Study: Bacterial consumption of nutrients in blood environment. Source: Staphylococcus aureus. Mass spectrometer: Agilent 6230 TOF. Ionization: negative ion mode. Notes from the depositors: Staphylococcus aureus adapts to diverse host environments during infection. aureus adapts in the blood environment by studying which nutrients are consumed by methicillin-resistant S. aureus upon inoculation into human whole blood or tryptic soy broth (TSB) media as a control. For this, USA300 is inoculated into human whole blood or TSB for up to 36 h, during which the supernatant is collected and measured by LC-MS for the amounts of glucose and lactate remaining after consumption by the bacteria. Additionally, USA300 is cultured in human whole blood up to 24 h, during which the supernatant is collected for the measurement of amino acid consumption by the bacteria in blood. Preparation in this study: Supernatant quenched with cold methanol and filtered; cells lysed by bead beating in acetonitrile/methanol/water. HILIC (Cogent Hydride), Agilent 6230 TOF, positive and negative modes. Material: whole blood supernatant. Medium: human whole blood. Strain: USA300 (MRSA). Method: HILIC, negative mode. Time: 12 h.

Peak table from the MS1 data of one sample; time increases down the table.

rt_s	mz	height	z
7	195.028	7.0e3	-
11	176.945	8.5e3	-
12	295.124	7.3e3	-
13	264.933	1.2e4	-
13	353.211	1.0e4	-
14	176.976	7.4e3	-
15	251.079	9.4e3	-
15	61.441	6.7e3	-
15	72.943	5.8e3	-
18	156.018	6.4e3	-
18	443.092	6.1e3	-
20	1021.613	1.1e4	-
20	418.074	5.9e3	-
22	332.128	5.8e3	-
23	190.019	6.7e3	-
24	183.031	1.2e4	-
24	400.921	6.4e3	-
24	441.111	5.8e3	-
25	395.137	7.8e3	-
25	365.143	6.1e3	-
27	267.113	1.5e4	-
27	288.928	7.0e3	-
28	195.031	6.8e3	-
29	195.034	6.5e3	-
30	270.904	9.8e3	-
30	379.158	9.8e3	-
30	323.165	8.2e3	-
30	286.926	6.5e3	-
31	249.960	1.6e4	-
31	213.957	1.0e4	-
31	162.966	7.7e3	-
32	267.117	1.6e4	-
32	138.889	6.5e3	-
32	441.102	6.1e3	-
33	204.977	9.9e3	-
33	242.092	7.3e3	-
33	224.820	7.0e3	-
33	301.073	6.5e3	-
33	203.960	6.3e3	-
34	309.992	1.1e4	-
34	174.964	1.0e4	-
35	353.211	1.0e4	-
35	427.087	5.9e3	-
36	264.969	7.2e3	-
36	156.016	5.9e3	-
37	215.026	1.1e4	-
37	395.140	7.0e3	-
37	292.900	6.0e3	-
38	309.154	1.0e4	-
38	201.039	8.9e3	-
38	271.071	6.7e3	-
40	319.821	5.8e3	-
42	723.533	2.9e4	1
42	240.983	1.5e4	-
42	535.179	1.5e4	-
42	401.945	1.4e4	-
42	751.564	1.1e4	-
42	322.986	9.9e3	-
42	293.036	9.7e3	-
42	260.939	9.6e3	-
42	257.000	9.0e3	-
42	420.939	7.0e3	-
43	264.889	2.5e4	-
43	310.836	2.1e4	-
43	606.998	2.0e4	-
43	353.091	1.6e4	-
43	264.926	1.5e4	-
43	1124.003	1.5e4	1
43	301.109	1.4e4	-
43	562.212	1.3e4	-
43	434.085	1.3e4	-
43	516.170	1.2e4	-
43	312.835	1.1e4	-
43	316.039	9.8e3	-
43	275.020	9.5e3	-
43	536.170	9.3e3	-
43	523.147	9.2e3	-
43	532.168	8.8e3	-
43	546.195	7.4e3	-
44	201.019	3.1e4	-
44	503.282	3.0e4	-
44	190.993	3.0e4	-
44	218.996	2.9e4	-
44	57.976	2.7e4	-
44	266.887	2.6e4	-
44	214.001	2.6e4	-
44	448.107	2.5e4	1
44	79.957	2.3e4	-
44	317.136	2.1e4	-
44	247.039	1.9e4	-
44	479.281	1.9e4	-
44	807.081	1.8e4	-
44	261.009	1.7e4	-
44	508.155	1.7e4	-
44	286.931	1.6e4	-
44	293.177	1.5e4	-
44	812.039	1.5e4	-
44	93.031	1.3e4	-
44	489.266	1.3e4	-
44	308.839	1.3e4	-
44	225.059	1.1e4	-
44	454.961	1.1e4	-
44	226.018	1.1e4	-
44	507.274	1.0e4	-
44	631.995	9.7e3	-
44	425.010	9.7e3	-
44	816.996	9.6e3	-
44	622.976	9.0e3	-
44	837.036	8.8e3	-
44	453.226	8.6e3	-
44	828.015	8.4e3	-
44	248.039	8.4e3	-
44	377.199	7.3e3	-
44	211.017	6.3e3	-
45	231.007	3.3e4	-
45	371.185	3.3e4	1
45	346.972	2.4e4	1
45	471.241	2.4e4	1
45	373.939	2.4e4	-
45	433.061	2.2e4	-
45	344.978	2.2e4	-
45	268.742	1.9e4	-
45	348.956	1.9e4	-
45	491.278	1.7e4	-
45	276.000	1.6e4	-
45	462.089	1.6e4	-
45	483.205	1.5e4	-
45	458.987	1.4e4	-
45	402.018	1.3e4	-
45	469.228	1.3e4	-
45	484.080	1.2e4	-
45	270.746	1.2e4	-
45	418.034	1.2e4	-
45	555.164	1.1e4	-
45	476.139	1.1e4	-
45	410.957	1.1e4	-
45	450.091	1.0e4	-
45	314.724	1.0e4	-
45	260.022	9.4e3	-
45	493.286	8.1e3	-
45	274.015	7.4e3	-
45	546.310	7.3e3	-
45	536.284	7.2e3	-
45	398.203	7.1e3	-
45	509.290	6.6e3	-
46	440.011	2.1e4	-
46	348.953	1.6e4	-
46	249.963	1.4e4	-
46	700.282	1.3e4	1
46	529.258	1.3e4	1
46	722.264	9.9e3	-
46	200.814	8.7e3	-
46	193.087	8.1e3	-
46	483.994	7.8e3	-
46	481.989	7.4e3	-
46	420.077	6.3e3	-
46	125.927	5.8e3	-
47	232.009	1.2e4	-
47	378.918	1.1e4	-
47	333.652	7.9e3	-
47	738.257	7.3e3	-
48	547.181	1.6e4	-
48	800.243	1.3e4	1
48	296.686	9.9e3	-
48	238.990	8.2e3	-
48	345.717	8.2e3	-
48	444.072	7.3e3	-
48	716.280	7.1e3	-
48	657.331	6.2e3	-
48	453.127	6.0e3	-
48	347.714	5.8e3	-
49	331.653	1.4e4	-
49	349.999	1.4e4	-
49	329.656	1.3e4	-
49	383.064	1.0e4	-
49	675.198	1.0e4	1
49	925.291	8.4e3	-
49	303.680	6.4e3	-
50	287.703	3.2e4	-
50	283.708	1.7e4	-
50	218.788	1.5e4	-
50	251.058	1.3e4	-
50	633.322	1.1e4	-
50	383.150	9.2e3	-
50	414.073	8.7e3	-
51	143.911	3.1e4	-
51	384.065	2.8e4	-
51	382.068	2.6e4	-
51	340.024	1.3e4	-
51	216.791	1.1e4	-
51	421.080	1.1e4	-
51	441.090	1.0e4	-
51	303.763	9.8e3	-
51	933.616	9.6e3	1
51	534.252	8.8e3	-
51	385.062	7.2e3	-
51	332.859	6.4e3	-
52	141.914	3.3e4	-
52	250.737	2.7e4	-
52	220.770	2.7e4	-
52	241.910	2.3e4	-
52	243.909	2.3e4	-
52	283.921	2.2e4	-
52	252.734	2.0e4	-
52	184.822	1.7e4	-
52	267.849	1.6e4	-
52	201.997	1.6e4	-
52	265.851	1.5e4	-
52	255.877	1.4e4	-
52	301.767	1.4e4	-
52	248.739	1.4e4	-
52	179.898	1.3e4	-
52	226.760	1.2e4	-
52	289.701	1.2e4	-
52	257.871	1.2e4	-
52	423.077	1.1e4	-
52	281.924	1.1e4	-
52	285.921	1.1e4	-
52	312.847	9.9e3	-
52	314.851	9.3e3	-
52	198.815	8.3e3	-
53	779.402	2.7e4	1
53	200.958	2.5e4	-
53	1055.895	2.4e4	-
53	241.978	2.1e4	-
53	174.901	1.5e4	-
53	163.982	1.3e4	-
53	1057.896	1.0e4	-
53	284.045	1.0e4	-
53	170.942	9.9e3	-
53	163.896	9.6e3	-
53	326.919	9.5e3	-
53	194.993	8.7e3	-
53	945.612	7.7e3	-
53	328.919	7.0e3	-
54	92.927	2.3e4	-
54	617.444	2.2e4	1
54	94.924	1.8e4	-
54	177.900	1.3e4	-
54	522.318	1.1e4	-
54	182.028	9.2e3	-
57	691.408	3.0e4	-
57	209.807	2.8e4	-
57	697.393	2.4e4	-
57	687.388	1.9e4	-
58	192.939	3.2e4	-
58	133.951	3.0e4	-
58	271.990	2.6e4	-
58	208.785	2.5e4	-
58	236.887	2.5e4	-
58	198.961	2.2e4	-
58	194.991	1.8e4	-
58	196.930	1.4e4	-
59	313.171	3.2e4	-
59	71.013	2.2e4	-
60	238.069	3.1e4	-
61	245.985	2.6e4	-
61	282.973	1.7e4	-
62	288.107	3.2e4	-
62	300.037	3.0e4	-
62	271.147	2.9e4	-
62	130.055	2.8e4	-
62	257.939	2.7e4	-
62	199.089	1.8e4	-
63	171.020	2.9e4	-
64	279.033	3.2e4	-
64	84.005	2.1e4	-
64	222.940	1.7e4	-
64	249.966	1.1e4	-
65	516.187	2.8e4	-
65	409.232	2.5e4	-
65	385.218	2.3e4	-
65	254.068	2.1e4	-
65	122.984	1.7e4	-
65	648.340	1.5e4	-
65	159.021	8.6e3	-
66	73.029	2.6e4	-
66	359.065	2.2e4	-
66	101.023	1.8e4	-
66	99.006	1.3e4	-
67	459.201	1.6e4	-
67	99.042	9.4e3	-
68	630.143	3.1e4	-
68	139.013	2.4e4	-
68	138.970	2.4e4	-
68	429.074	1.1e4	-
68	92.007	7.1e3	-
69	246.056	2.4e4	-
69	172.095	2.3e4	-
69	142.047	1.7e4	-
69	250.975	1.7e4	-
69	264.949	1.5e4	-
69	397.061	1.1e4	-
69	506.263	9.4e3	-
70	164.834	2.9e4	-
70	203.093	2.6e4	-
70	196.810	2.4e4	-
70	249.864	2.3e4	-
70	251.862	2.2e4	-
70	244.052	1.9e4	-
70	213.888	1.2e4	-
70	286.963	1.1e4	-
70	167.835	1.0e4	-
70	98.966	1.0e4	-
71	75.008	3.3e4	-
71	130.956	2.1e4	-
71	170.946	1.8e4	-
71	339.070	1.8e4	-
71	225.888	1.8e4	-
71	257.817	1.7e4	-
71	247.042	1.7e4	-
71	337.084	1.4e4	-
71	169.833	1.3e4	-
71	232.052	1.3e4	-
71	259.814	1.2e4	-
71	255.823	9.6e3	-
71	322.098	9.4e3	-
72	367.060	2.6e4	-
72	168.020	2.3e4	-
72	152.016	2.1e4	-
72	239.070	1.9e4	-
72	184.039	1.7e4	-
72	347.042	1.6e4	-
72	227.885	1.5e4	-
72	157.861	1.4e4	-
72	371.071	1.2e4	-
72	130.992	9.4e3	-
73	243.968	2.5e4	-
73	237.992	2.3e4	-
73	257.948	1.8e4	-
73	389.059	1.4e4	-
73	72.991	9.4e3	-
73	286.021	7.5e3	-
74	272.946	3.1e4	-
74	270.950	3.1e4	-
74	198.961	2.3e4	-
74	234.046	2.1e4	-
74	273.047	1.9e4	-
74	255.964	1.8e4	-
74	355.076	1.7e4	-
74	396.141	1.4e4	-
74	341.072	1.4e4	-
74	432.127	1.1e4	-
74	241.112	1.0e4	-
74	312.066	1.0e4	-
74	378.921	9.1e3	-
74	310.085	7.7e3	-
75	999.920	3.0e4	-
75	1001.919	2.9e4	-
75	362.065	2.7e4	-
75	487.210	2.4e4	-
75	434.138	1.6e4	-
75	115.919	1.6e4	-
75	500.215	1.4e4	-
75	661.316	1.3e4	-
75	371.161	1.2e4	-
75	142.928	1.0e4	-
75	488.206	1.0e4	-
75	373.076	8.6e3	-
75	1056.919	8.4e3	-
75	290.955	7.6e3	-
76	326.081	3.0e4	-
77	530.272	1.8e4	-
77	459.320	1.0e4	-
78	501.332	3.2e4	-
78	465.354	3.1e4	-
78	463.340	2.9e4	-
78	499.316	2.9e4	-
78	447.342	2.9e4	-
78	447.204	2.4e4	-
78	461.214	2.3e4	-
78	529.361	2.3e4	-
78	467.367	2.3e4	-
78	567.457	2.2e4	-
78	675.411	2.1e4	-
78	461.333	2.1e4	-
78	475.222	2.0e4	-
78	631.461	2.0e4	-
78	491.367	1.9e4	-
78	535.394	1.8e4	-
78	493.382	1.7e4	-
78	531.371	1.7e4	-
78	629.446	1.6e4	-
78	487.330	1.5e4	-
78	673.397	1.5e4	-
78	677.416	1.4e4	-
78	463.164	1.0e4	-
78	433.197	1.0e4	-
78	383.225	9.5e3	-
78	652.366	8.3e3	-
79	571.493	1.7e4	-
79	475.320	1.6e4	-
79	353.211	1.4e4	-
79	611.447	1.3e4	-
79	138.018	8.7e3	-
79	470.109	7.4e3	-
80	424.159	2.2e4	-
80	152.012	1.6e4	-
81	269.129	2.9e4	-
81	354.139	2.7e4	-
